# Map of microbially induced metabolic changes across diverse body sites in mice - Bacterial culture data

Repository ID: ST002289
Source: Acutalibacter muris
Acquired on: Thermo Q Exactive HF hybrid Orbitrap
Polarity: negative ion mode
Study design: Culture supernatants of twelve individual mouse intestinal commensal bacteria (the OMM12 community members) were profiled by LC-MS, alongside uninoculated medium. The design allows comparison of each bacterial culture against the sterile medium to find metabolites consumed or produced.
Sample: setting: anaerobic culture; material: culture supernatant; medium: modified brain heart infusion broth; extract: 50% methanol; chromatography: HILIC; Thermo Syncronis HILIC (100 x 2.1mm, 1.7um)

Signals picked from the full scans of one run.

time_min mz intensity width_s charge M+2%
4.76 128.008 2.6e5 8 - -
4.76 150.016 1.7e5 17 - -
4.76 135.044 1.5e5 5 - -
4.76 277.072 1.3e5 14 1 -
4.79 425.239 1.3e5 6 1 -
4.80 308.097 8.5e6 8 1 2
4.80 71.014 5.9e5 4 1 -
4.80 316.737 2.7e5 20 - -
4.80 366.107 1.6e5 8 1 46
4.80 185.993 1.2e5 16 - -
4.81 84.009 1.0e6 15 - -
4.81 367.103 6.3e5 8 1 2
4.81 59.013 4.2e5 9 - -
4.82 179.055 6.0e6 10 1 1
4.82 225.060 3.8e6 9 1 2
4.82 215.032 2.0e6 11 1 31
4.82 196.022 7.9e5 18 - -
4.82 264.071 7.3e5 9 1 2
4.82 119.034 6.3e5 9 1 -
4.82 180.059 3.8e5 10 1 -
4.82 110.975 1.4e5 6 - -
4.82 149.045 1.3e5 9 - -
4.83 131.034 1.6e5 11 - -
4.84 71.014 5.9e5 9 1 -
4.85 61.988 4.4e6 17 - -
4.85 242.051 9.6e5 8 1 -
4.92 215.066 7.9e5 7 1 1
4.92 115.920 2.0e5 22 - -
4.94 197.807 2.8e5 12 - -
4.94 199.804 1.2e5 13 - -
4.95 171.040 3.1e5 7 1 -
4.95 195.810 1.9e5 13 - -
4.96 188.056 2.9e5 6 1 -
4.96 271.129 1.4e5 6 1 -
5.00 267.072 1.3e6 6 1 1
5.00 146.045 2.0e5 8 1 -
5.01 312.155 4.7e5 5 1 -
5.03 257.077 4.2e5 5 1 -
5.04 146.923 1.3e5 6 - -
5.05 290.113 3.1e5 5 1 -
5.08 298.139 2.6e5 5 1 -
5.09 200.067 1.8e5 6 1 -
5.09 170.056 1.2e5 6 - -
5.16 275.102 1.9e6 4 1 1
5.16 146.923 1.9e5 11 - -
5.16 190.017 1.5e5 7 1 4
5.17 494.260 1.2e6 5 1 2
5.17 455.165 3.2e5 4 1 -
5.18 224.802 4.5e5 34 - -
5.18 134.865 2.0e5 30 - -
5.18 226.800 1.5e5 35 - -
5.19 71.014 8.9e5 10 1 -
5.19 132.867 4.8e5 32 - -
5.19 91.003 4.0e5 110 - -
5.19 257.113 2.1e5 4 1 -
5.19 128.959 1.9e5 35 - -
5.19 85.029 1.3e5 3 - -
5.19 90.027 1.2e5 24 - -
5.20 259.074 5.1e6 4 1 4
5.20 143.034 8.1e5 10 1 -
5.20 59.013 6.4e5 8 - -
5.20 134.864 2.9e5 32 - -
5.20 131.034 2.6e5 9 1 -
5.20 149.045 1.9e5 8 1 -
5.20 519.156 1.5e5 4 1 -
5.21 179.055 9.3e6 9 1 1
5.21 225.060 6.0e6 9 1 2
5.21 161.045 1.3e6 10 1 1
5.21 113.024 1.2e6 9 1 1
5.21 101.024 1.2e6 10 1 -
5.21 119.034 1.1e6 7 1 1
5.21 439.137 1.0e6 4 1 4
5.21 327.062 2.2e5 4 1 4
5.21 87.008 2.1e5 11 - -
5.21 136.862 1.4e5 30 - -
5.22 215.032 2.5e6 9 1 32
5.22 269.086 5.9e5 10 1 2
5.23 61.988 7.4e5 21 - -
5.23 264.071 6.6e5 10 1 2
5.23 242.051 2.4e5 9 1 -
5.23 367.103 1.4e5 8 1 -
5.25 157.871 3.2e5 18 - -
5.28 242.077 5.2e5 10 1 1
5.28 231.097 1.3e5 7 1 -
5.29 173.008 2.3e6 5 1 1
5.29 129.019 8.8e5 4 1 1
5.29 85.029 4.2e5 5 1 -
5.29 298.139 2.6e5 4 1 -
5.29 111.008 2.1e5 5 1 -
5.37 192.928 1.8e5 33 - -
5.38 178.880 8.6e5 11 1 44
5.38 157.871 6.2e5 20 1 -
5.38 84.009 4.2e5 35 - -
5.38 157.011 1.3e5 36 - -
5.40 112.051 1.5e5 5 - -
5.41 214.082 3.9e5 6 1 -
5.41 184.072 1.7e5 6 1 -
5.43 395.192 6.9e5 5 1 2
5.44 314.113 9.4e5 3 1 1
5.44 224.802 3.4e5 5 - -
5.44 379.134 3.1e5 5 1 -
5.45 199.071 1.0e7 5 1 1
5.45 399.150 7.6e5 4 1 -
5.45 267.058 5.5e5 6 1 1
5.45 201.051 3.9e5 6 1 -
5.45 284.087 1.9e5 5 1 -
5.47 178.815 2.2e5 6 - -
5.47 176.816 1.6e5 8 - -
5.47 278.997 1.4e5 3 1 93
5.48 222.764 1.6e5 4 - -
5.48 270.750 1.4e5 7 - -
5.48 224.762 1.2e5 4 - -
5.49 201.821 3.5e5 6 - -
5.49 80.916 3.4e5 6 - -
5.49 78.919 3.2e5 6 - -
5.51 330.103 7.9e5 85 1 -
5.51 243.061 6.1e5 6 1 -
5.51 199.823 2.6e5 7 - -
5.52 160.841 1.2e5 10 - -
5.56 256.093 2.9e5 5 1 -
5.57 243.170 1.1e6 4 1 -
5.57 91.003 4.1e5 17 - -
5.57 214.082 3.8e5 5 1 -
5.57 298.139 1.9e5 4 1 -
5.57 302.098 1.7e5 5 1 -
5.57 184.072 1.7e5 5 1 -
5.61 87.008 2.0e7 16 1 1
5.61 197.006 1.4e6 14 1 1
5.61 88.012 6.6e5 16 1 -
5.61 372.114 3.5e5 16 - -
5.61 167.020 1.9e5 4 1 -
5.61 212.980 1.3e5 13 1 -
5.63 370.160 4.5e5 4 1 -
5.64 157.871 4.6e5 55 - -
5.64 126.935 1.9e5 4 - -
5.64 128.932 1.3e5 4 - -
5.64 87.023 1.2e5 3 - -
5.66 284.124 2.2e5 4 1 -
5.67 263.139 1.4e5 4 1 -
5.71 155.873 1.4e6 46 - -
5.71 154.995 8.3e5 33 - -
5.71 144.967 1.4e5 26 - -
5.72 267.071 5.9e5 17 1 -
5.72 181.071 5.0e5 15 1 -
5.72 269.086 2.5e5 15 1 -
5.72 159.869 1.9e5 23 - -
5.72 274.948 1.9e5 21 1 -
5.72 266.087 1.2e5 9 1 -
5.81 229.155 4.5e6 5 1 1
5.81 297.142 1.6e5 5 1 -
5.81 339.152 1.2e5 5 1 -
5.82 342.165 1.4e5 4 1 -
5.83 291.097 5.6e5 3 1 -
5.83 416.129 2.1e5 6 1 -
5.83 356.181 1.7e5 6 1 -
5.84 232.938 3.3e5 34 - -
5.86 150.041 9.3e5 4 1 -
5.86 370.160 4.0e5 4 1 -
5.87 91.003 3.8e5 4 - -
5.88 328.150 7.5e5 5 1 1
5.89 241.093 1.2e5 6 1 -
5.93 91.003 4.0e5 6 - -
5.94 134.864 2.0e5 36 - -
5.94 134.865 1.4e5 35 - -
5.95 612.286 1.5e5 4 1 -
5.97 249.134 6.6e5 5 1 -
6.01 441.197 2.1e5 4 1 -
6.02 326.207 2.2e5 8 1 -
6.02 443.176 1.7e5 5 1 -
6.05 277.154 1.9e5 5 1 -
6.05 425.275 1.7e5 5 1 -
6.07 453.197 1.5e6 4 1 1
6.07 132.867 3.2e5 36 - -
6.07 475.179 1.8e5 4 1 -
6.09 146.938 1.0e6 29 1 -
6.11 227.139 1.1e6 4 1 -
6.11 356.145 2.1e5 5 1 -
6.12 190.928 1.5e6 48 1 -
6.12 102.948 2.0e5 29 - -
6.19 168.066 5.8e5 15 - -
6.19 215.139 5.1e5 5 1 -
6.21 282.083 2.9e5 5 1 -
6.21 185.045 2.9e5 6 1 -
6.21 185.056 2.5e5 5 1 -
6.23 261.126 2.5e5 4 1 3
6.23 328.150 1.8e5 4 1 -
6.25 258.914 3.1e5 32 1 7
6.25 157.011 1.2e5 32 - -
6.30 290.970 1.4e5 20 - -
6.30 113.007 1.2e5 3 - -
6.34 178.880 8.9e5 33 - -
6.34 247.808 5.0e5 27 - -
6.34 180.878 3.9e5 33 - -
6.34 249.807 2.2e5 12 - -
6.36 354.007 2.3e5 6 1 41
6.37 233.103 1.4e6 6 1 -
6.37 326.902 3.4e5 27 1 8
6.37 462.876 1.4e5 24 1 8
6.38 112.985 3.0e7 25 1 1
6.38 248.959 6.2e6 21 1 2
6.38 316.946 4.4e6 20 1 2
6.38 180.972 3.8e6 22 1 -
6.38 452.920 1.6e6 12 1 3
6.38 520.907 9.3e5 11 1 3
6.38 113.988 6.4e5 25 - -
6.38 536.881 5.6e5 18 1 8
6.38 588.895 5.6e5 9 1 -
6.38 394.889 4.6e5 25 - -
6.38 656.882 2.5e5 9 1 4
6.38 672.856 2.0e5 14 - -
6.39 91.003 4.9e5 75 - -
6.39 489.269 1.4e5 7 1 -
6.40 384.933 2.3e6 14 1 -
6.40 468.894 7.9e5 21 - -
6.42 332.920 1.0e6 23 - -
6.42 400.907 8.4e5 21 1 -
6.42 113.007 1.8e5 2 - -
6.42 112.963 1.4e5 4 1 -
6.43 604.869 3.8e5 18 - -
6.43 552.855 1.5e5 21 - -
6.43 620.842 1.3e5 21 1 -
6.45 249.807 2.1e5 15 - -
6.45 113.008 1.3e5 2 - -
6.46 112.963 1.6e5 4 1 -
6.47 113.007 1.7e5 4 - -
6.50 484.868 1.7e5 21 - -
6.50 416.881 1.6e5 23 - -
6.50 112.963 1.5e5 3 - -
6.52 229.082 3.0e5 5 1 -
6.52 297.069 1.2e5 6 1 -
6.53 112.963 1.5e5 3 - -
6.55 348.894 1.6e5 25 - -
6.57 225.060 2.9e5 7 - -
6.58 112.963 1.4e5 5 - -
6.59 128.959 1.4e6 32 - -
6.59 264.933 8.8e5 25 - -
6.59 196.946 2.2e5 26 1 9
6.59 398.090 1.8e5 29 1 -
6.59 113.007 1.4e5 6 - -
6.60 213.123 1.7e5 5 1 -
6.60 112.963 1.4e5 3 - -
6.62 157.870 2.7e5 14 - -
6.64 155.873 9.5e5 13 - -
6.64 157.871 3.9e5 13 - -
6.64 306.918 3.7e5 3 - -
6.64 374.905 1.7e5 3 - -
6.64 322.891 1.4e5 3 - -
6.64 113.007 1.3e5 6 - -
6.65 132.867 7.6e5 10 - -
6.65 238.930 4.3e5 2 - -
6.65 170.870 3.4e5 3 - -
6.65 57.975 3.2e5 6 - -
6.65 134.865 3.1e5 10 - -
6.65 126.880 2.7e5 2 - -
6.65 296.889 2.3e5 2 - -
6.65 172.867 1.9e5 5 - -
6.65 180.899 1.8e5 20 - -
6.65 128.877 1.5e5 3 - -
6.65 240.927 1.4e5 2 - -
6.65 298.886 1.2e5 2 - -
6.66 118.930 2.1e5 16 - -
6.66 261.123 1.4e5 5 1 -
6.67 197.807 6.9e6 6 1 46
6.67 195.810 5.5e6 6 1 -
6.67 255.821 1.3e6 4 - -
6.67 257.818 1.3e6 4 - -
6.67 259.815 3.8e5 4 - -
6.67 207.836 2.6e5 8 - -
6.67 205.839 2.3e5 8 - -
6.68 266.802 8.9e5 10 - -
6.68 201.801 6.7e5 5 1 -
6.68 326.758 3.6e5 10 - -
6.68 193.815 3.2e5 5 - -
6.68 328.755 3.0e5 9 - -
6.68 342.732 2.2e5 9 - -
6.68 344.729 1.8e5 8 - -
6.68 324.761 1.7e5 10 - -
6.68 384.716 1.4e5 10 - -
6.69 210.841 7.5e5 10 - -
6.69 208.844 5.7e5 10 - -
6.69 286.770 3.8e5 9 - -
6.69 402.687 1.4e5 9 - -
6.69 340.735 1.2e5 8 - -
6.70 166.860 2.5e5 8 - -
6.70 168.857 2.1e5 8 - -
6.71 96.922 1.7e6 11 - -
6.71 152.883 1.5e6 10 - -
6.71 150.886 1.4e6 10 - -
6.71 108.901 1.1e6 10 - -
6.71 154.880 4.5e5 10 - -
6.71 136.862 1.8e5 10 - -
6.72 92.928 1.6e7 11 - -
6.72 160.841 1.5e7 8 1 95
6.72 94.925 1.1e7 11 - -
6.72 164.835 4.5e6 8 1 11
6.72 268.799 1.4e6 10 - -
6.72 158.846 9.2e5 8 - -
6.72 270.797 8.4e5 10 - -
6.72 110.898 7.4e5 10 - -
6.72 284.773 6.0e5 9 - -
6.72 134.864 4.3e5 9 - -
6.72 212.838 3.7e5 10 - -
6.72 320.074 2.9e5 14 1 38
6.72 272.794 2.5e5 10 - -
6.72 386.713 1.5e5 9 - -
6.72 400.690 1.4e5 8 - -
6.73 282.776 3.7e5 9 - -
6.73 226.815 2.2e5 9 - -
6.73 215.032 2.1e5 14 - -
6.73 224.818 1.5e5 9 - -
6.74 499.202 1.3e5 4 1 -
6.76 164.071 1.5e6 6 1 -
6.76 232.058 2.7e5 5 1 -
6.77 229.118 1.4e5 4 1 -
6.78 269.080 5.3e5 5 1 30
6.78 233.103 4.7e5 5 1 -
6.80 201.123 4.2e5 6 - -
6.81 278.828 2.3e5 11 - -
6.81 218.873 2.2e5 15 - -
6.81 276.831 1.7e5 14 - -
6.82 257.077 6.7e5 5 1 4
6.83 220.870 2.0e5 15 - -
6.83 160.915 1.5e5 16 - -
6.84 255.959 1.3e5 3 - -
6.85 130.087 2.2e6 12 1 -
6.86 102.956 4.5e6 18 1 35
6.86 383.228 7.3e5 5 1 1
6.86 286.860 2.1e5 9 - -
6.86 288.857 2.0e5 9 - -
6.86 225.060 1.4e5 13 - -
6.86 283.162 1.3e5 3 - -
6.87 228.902 3.1e5 10 - -
6.87 230.899 2.1e5 10 - -
6.88 170.943 3.7e5 11 - -
6.88 168.066 3.5e5 23 - -
6.88 296.889 3.1e5 8 1 62
6.89 238.930 6.4e5 10 1 33
6.92 322.891 1.3e5 8 1 28
6.93 306.917 4.5e5 9 1 32
6.93 374.905 1.9e5 8 - -
6.94 528.280 3.9e5 8 1 3
6.95 198.074 6.0e5 10 1 -
6.95 276.016 1.8e5 5 1 6
6.96 248.959 2.6e6 16 1 1
6.96 316.946 1.4e6 14 - -
6.96 264.933 3.8e5 17 1 8
6.97 112.985 2.0e7 26 1 1
6.97 180.972 1.9e6 18 1 1
6.97 384.933 6.1e5 12 1 3
6.97 201.123 5.0e5 35 - -
6.97 113.988 4.3e5 26 - -
6.97 332.920 3.9e5 15 - -
6.97 452.921 3.0e5 11 1 3
6.97 400.907 2.4e5 13 1 7
6.97 468.894 1.7e5 12 - -
6.97 520.908 1.4e5 11 1 -
7.00 124.007 5.2e5 5 1 4
7.00 191.994 1.5e5 5 - -
7.00 112.963 1.3e5 9 - -
7.02 407.043 2.9e5 5 1 -
7.02 57.975 1.8e5 38 - -
7.04 271.069 1.6e6 5 1 1
7.04 203.082 1.1e6 5 1 -
7.04 339.056 7.5e5 5 1 1
7.04 287.042 2.1e5 5 1 6
7.04 475.030 1.4e5 5 1 -
7.04 355.030 1.4e5 5 1 7
7.07 326.902 1.4e5 25 1 10
7.08 258.914 1.7e5 29 1 -
7.10 207.088 2.9e5 7 1 -
7.11 352.004 2.2e5 5 1 4
7.12 148.043 2.0e6 6 1 4
7.12 216.030 1.7e6 5 1 4
7.12 252.145 5.5e5 5 1 -
7.12 284.017 4.0e5 5 1 4
7.12 298.150 1.7e5 5 1 -
7.22 331.106 1.2e5 5 - -
7.23 190.927 8.1e5 41 - -
7.23 398.090 2.7e5 52 - -
7.23 178.880 2.6e5 14 1 45
7.23 157.871 2.1e5 17 1 -
7.23 247.808 1.5e5 13 - -
7.24 157.871 2.8e5 17 1 -
7.26 215.066 7.8e5 7 1 1
7.26 283.053 2.0e5 7 1 -
7.28 155.873 6.9e5 16 - -
7.29 146.938 4.9e5 42 - -
7.29 499.202 1.7e5 6 1 -
7.31 243.061 3.3e5 6 1 1
7.34 286.176 2.2e5 6 1 -
7.37 231.134 2.5e5 7 1 -
7.39 262.000 1.4e5 7 - -
7.40 184.058 3.9e5 7 1 -
7.40 235.108 3.0e5 5 1 -
7.41 116.071 8.4e5 7 1 -
7.41 316.040 2.6e5 5 1 -
7.41 264.026 1.9e5 5 1 7
7.41 331.106 1.4e5 13 - -
7.42 180.066 1.4e6 5 1 1
7.42 248.053 1.2e6 5 1 1
